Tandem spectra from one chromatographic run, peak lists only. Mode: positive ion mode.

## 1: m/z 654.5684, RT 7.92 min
84.9925	210
144.0767	51
219.1901	31
237.2045	31
239.2192	38
339.1820	26
339.2423	172
340.2457	39
341.1974	65
654.5674	999

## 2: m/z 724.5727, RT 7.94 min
104.0755	249
132.0734	79
184.0507	82
185.0555	54
203.1579	32
361.2652	185
362.2688	46
364.2511	52
537.4845	33
724.5739	999

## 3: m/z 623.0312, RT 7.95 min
331.9427	94
393.9635	221
413.9696	120
415.9655	156
455.9825	157
475.9881	202
477.9850	353
540.0036	954
558.0152	317
623.0311	999

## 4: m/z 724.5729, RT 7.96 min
86.0620	23
104.0751	126
105.0769	25
132.0733	82
184.0511	90
186.0561	36
361.2646	155
362.2705	55
364.2481	67
724.5750	999

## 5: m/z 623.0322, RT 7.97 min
331.9431	101
393.9623	192
413.9695	124
415.9645	127
455.9813	167
475.9882	217
477.9853	303
540.0031	900
558.0151	271
623.0314	999

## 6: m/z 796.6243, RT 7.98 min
104.0750	154
132.0735	64
184.0510	999
185.0536	63
796.6232	60

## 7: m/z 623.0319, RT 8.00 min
331.9445	112
393.9640	233
413.9700	134
415.9655	125
455.9819	204
475.9886	211
477.9867	428
540.0035	891
558.0156	316
623.0319	999

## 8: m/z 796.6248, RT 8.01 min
104.0748	174
132.0733	62
184.0511	999
185.0544	65
796.6256	65

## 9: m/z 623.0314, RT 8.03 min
331.9423	128
393.9643	216
413.9698	153
415.9664	135
455.9828	191
475.9911	225
477.9844	352
540.0038	876
558.0150	287
623.0313	999

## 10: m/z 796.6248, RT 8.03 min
104.0749	144
132.0740	72
184.0510	999
185.0546	50
796.6232	62

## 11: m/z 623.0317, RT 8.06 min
331.9422	120
393.9619	197
413.9723	128
415.9654	113
455.9814	165
475.9901	200
477.9854	337
540.0032	893
558.0151	251
623.0331	999

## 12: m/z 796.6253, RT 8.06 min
104.0746	170
132.0737	67
184.0511	999
185.0549	59
796.6237	65

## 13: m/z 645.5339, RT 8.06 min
264.2538	745
265.2554	209
280.2497	340
500.4788	263
502.4951	999
503.4963	366
518.4912	348
520.5060	958
521.5093	469
522.5209	733

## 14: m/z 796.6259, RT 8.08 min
104.0747	244
132.0739	94
184.0511	999
185.0542	70
796.6277	50

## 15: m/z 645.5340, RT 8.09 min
264.2524	885
280.2502	391
500.4807	274
502.4949	907
503.4987	402
518.4896	348
520.5052	999
521.5099	368
522.5212	658
523.5259	214

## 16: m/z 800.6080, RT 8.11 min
86.0614	9
104.0748	215
132.0736	94
178.0846	17
184.0509	236
185.0541	32
472.3590	8
797.6308	15
798.6379	9
800.6080	999

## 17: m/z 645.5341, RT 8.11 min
262.2375	240
264.2526	672
280.2487	385
500.4809	270
502.4953	915
503.4967	412
518.4909	280
520.5048	999
521.5080	275
522.5212	602

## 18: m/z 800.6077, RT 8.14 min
86.0610	10
104.0749	222
105.0779	11
132.0738	90
178.0840	19
184.0510	246
185.0547	25
544.3580	12
797.6316	14
800.6074	999

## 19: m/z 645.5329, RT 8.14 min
262.2368	225
264.2529	787
280.2498	342
500.4794	290
502.4950	941
503.4982	349
518.4904	339
520.5051	999
521.5092	386
522.5209	516

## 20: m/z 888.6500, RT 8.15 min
104.0748	625
184.0508	430
482.3573	362
502.4996	138
510.3892	271
520.5041	246
701.6071	399
702.6161	184
886.6270	167
888.6526	999

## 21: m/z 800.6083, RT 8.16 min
104.0750	193
105.0785	14
132.0734	76
178.0845	17
184.0508	228
185.0539	29
472.3600	11
544.3599	8
797.6281	13
800.6074	999

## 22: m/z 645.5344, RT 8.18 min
262.2372	201
264.2530	705
280.2487	262
500.4788	331
502.4944	877
503.4991	356
518.4878	358
520.5063	999
521.5078	376
522.5221	624

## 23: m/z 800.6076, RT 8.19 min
86.0614	10
104.0749	213
105.0780	11
132.0737	82
178.0838	17
184.0509	210
185.0544	28
544.3615	11
797.6287	12
800.6073	999

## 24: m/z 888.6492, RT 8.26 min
104.0753	447
184.0503	560
305.9702	133
482.3579	309
510.3900	416
520.5070	306
701.6114	455
702.6169	266
886.6206	114
888.6509	999

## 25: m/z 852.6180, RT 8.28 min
71.0489	50
85.0653	66
127.1204	45
184.0521	202
425.2931	56
428.3112	68
665.5859	44
667.6021	999
668.6099	462
669.6088	98

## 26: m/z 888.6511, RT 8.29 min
104.0750	395
184.0512	351
375.2852	110
482.3567	320
510.3896	258
520.5079	144
701.6081	476
702.6104	217
763.5113	119
888.6478	999

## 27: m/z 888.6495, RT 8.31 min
104.0754	447
184.0512	528
482.3601	300
510.3916	204
520.5056	286
701.6124	438
702.6138	166
763.5153	149
886.6237	166
888.6530	999

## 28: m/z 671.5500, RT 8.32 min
262.2376	998
263.2394	162
308.2841	310
355.2149	352
528.5124	739
529.5136	421
546.5222	999
547.5233	365
548.5379	335
668.5774	305

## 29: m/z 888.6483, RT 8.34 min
104.0748	480
184.0523	363
482.3549	282
510.3906	269
520.5070	248
701.6113	406
702.6122	265
763.5206	109
886.6254	134
888.6531	999

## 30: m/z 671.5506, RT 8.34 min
262.2353	476
308.2804	221
355.2148	381
528.5105	757
529.5121	267
546.5234	999
547.5251	341
548.5355	175
668.5846	236
669.5886	191

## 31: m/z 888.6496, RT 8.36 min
104.0747	477
184.0507	497
305.9670	108
482.3536	263
510.3911	277
520.5054	185
701.6115	369
702.6143	170
763.5127	130
888.6511	999

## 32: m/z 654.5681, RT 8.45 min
84.9933	111
311.2055	47
312.2135	25
339.1802	29
339.2421	94
340.2446	31
341.1970	59
355.1740	23
399.3178	23
654.5686	999

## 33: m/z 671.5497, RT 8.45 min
262.2371	693
308.2825	266
355.2141	456
528.5130	999
529.5148	427
530.5183	197
546.5236	690
547.5261	529
548.5379	284
668.5835	220

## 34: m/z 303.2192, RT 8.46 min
93.0358	469
95.0508	346
119.0566	408
121.0713	389
131.0583	346
133.0733	475
145.0750	750
163.0872	999
175.0890	341
285.2042	355

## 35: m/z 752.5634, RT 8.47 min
184.0504	457
203.1581	122
294.3022	114
307.2884	165
361.2643	999
362.2669	312
392.2842	249
613.5556	920
614.5577	407
750.5948	105

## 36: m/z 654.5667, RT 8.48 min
84.9934	156
99.0111	36
144.0757	50
237.2023	36
311.2076	38
339.1788	55
339.2398	113
341.1975	95
355.2123	37
654.5662	999

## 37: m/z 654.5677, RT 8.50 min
84.9938	172
95.0545	33
99.0105	37
121.0709	39
144.0734	40
184.8669	38
311.2085	64
339.2438	117
341.1987	64
654.5678	999

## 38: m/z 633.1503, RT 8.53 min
167.0340	9
169.0267	7
223.0495	14
266.9843	9
301.0464	8
356.0602	28
357.0573	46
358.0617	10
360.0159	10
633.1494	999

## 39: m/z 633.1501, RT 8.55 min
81.0333	25
149.1074	22
161.0718	20
184.0530	20
341.1992	20
355.0601	34
356.0549	23
630.4517	19
631.5416	21
633.1497	999

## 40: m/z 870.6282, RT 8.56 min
85.0662	117
184.0519	769
207.9776	709
359.2821	155
415.3109	149
665.5879	176
683.5981	205
685.6151	999
686.6173	565
870.6241	145

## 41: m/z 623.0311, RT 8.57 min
331.9427	95
393.9623	173
413.9693	132
415.9652	131
455.9833	151
475.9901	199
477.9840	322
540.0033	910
558.0151	325
623.0312	999

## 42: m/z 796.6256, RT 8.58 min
104.0751	190
132.0736	90
184.0512	999
185.0529	52
796.6251	62

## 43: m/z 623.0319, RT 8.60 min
393.9626	168
413.9700	123
415.9640	114
455.9831	160
475.9885	180
477.9852	299
540.0035	806
541.0063	117
558.0157	272
623.0321	999

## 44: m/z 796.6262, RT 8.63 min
104.0748	207
132.0737	83
184.0511	999
185.0542	52
796.6228	61

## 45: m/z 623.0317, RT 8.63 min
331.9421	89
393.9619	205
413.9690	107
415.9644	103
455.9828	157
475.9897	159
477.9842	303
540.0033	830
558.0152	249
623.0322	999

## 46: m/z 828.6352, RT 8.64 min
104.0753	94
132.0733	85
184.0506	962
185.0537	70
566.5499	81
641.5894	44
771.5298	51
787.5613	37
826.6169	45
828.6364	999

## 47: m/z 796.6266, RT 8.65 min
104.0749	196
132.0728	75
184.0512	999
185.0544	58
796.6266	60

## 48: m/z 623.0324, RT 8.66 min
393.9632	143
413.9707	104
415.9663	82
455.9814	144
475.9896	180
477.9846	295
540.0039	764
541.0034	83
558.0151	243
623.0323	999

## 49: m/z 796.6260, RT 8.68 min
104.0750	134
132.0739	55
184.0511	999
185.0545	66
796.6257	72

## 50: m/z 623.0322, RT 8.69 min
393.9636	182
413.9711	137
415.9673	89
455.9838	149
475.9901	194
477.9851	310
540.0037	836
541.0059	100
558.0150	281
623.0328	999

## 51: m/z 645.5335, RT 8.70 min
262.2383	266
264.2533	763
280.2493	422
500.4779	565
502.4948	819
503.4993	329
518.4891	725
520.5060	999
521.5082	401
522.5214	605

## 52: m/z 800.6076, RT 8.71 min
104.0750	204
132.0737	81
178.0847	16
184.0510	531
185.0547	65
797.6280	39
798.6361	18
800.6074	999

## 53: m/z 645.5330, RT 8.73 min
262.2376	371
264.2538	737
280.2505	384
500.4788	587
502.4934	999
503.4954	266
518.4908	571
520.5046	865
521.5098	310
522.5204	409

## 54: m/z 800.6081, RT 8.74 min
104.0747	159
132.0737	61
184.0510	757
185.0545	87
797.6302	60
798.6337	24
800.6072	999

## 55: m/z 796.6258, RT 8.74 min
104.0750	62
184.0510	999
185.0544	61
796.6234	79

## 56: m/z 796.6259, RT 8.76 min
104.0748	54
184.0511	999
185.0540	66
796.6251	75

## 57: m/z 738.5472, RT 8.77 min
146.9556	399
184.0511	617
361.2647	176
533.4921	333
555.4723	208
613.5544	216
679.4681	999
680.4718	408
681.4814	195
738.5419	667

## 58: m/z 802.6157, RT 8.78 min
104.0750	166
132.0738	70
184.0510	100
800.6076	999
802.6145	140

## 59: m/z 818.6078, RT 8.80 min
146.9555	281
184.0515	337
613.5544	150
635.5386	311
636.5388	138
759.5317	999
760.5359	465
761.5394	157
763.5142	118
818.6074	662

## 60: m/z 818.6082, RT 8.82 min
146.9560	261
184.0512	308
613.5544	150
635.5385	233
636.5418	145
759.5325	999
760.5375	563
761.5402	168
763.5223	105
818.6077	705

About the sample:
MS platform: maXis
Sample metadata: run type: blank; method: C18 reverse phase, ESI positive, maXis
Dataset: Sarcophyton coral samples from Palau
Accession: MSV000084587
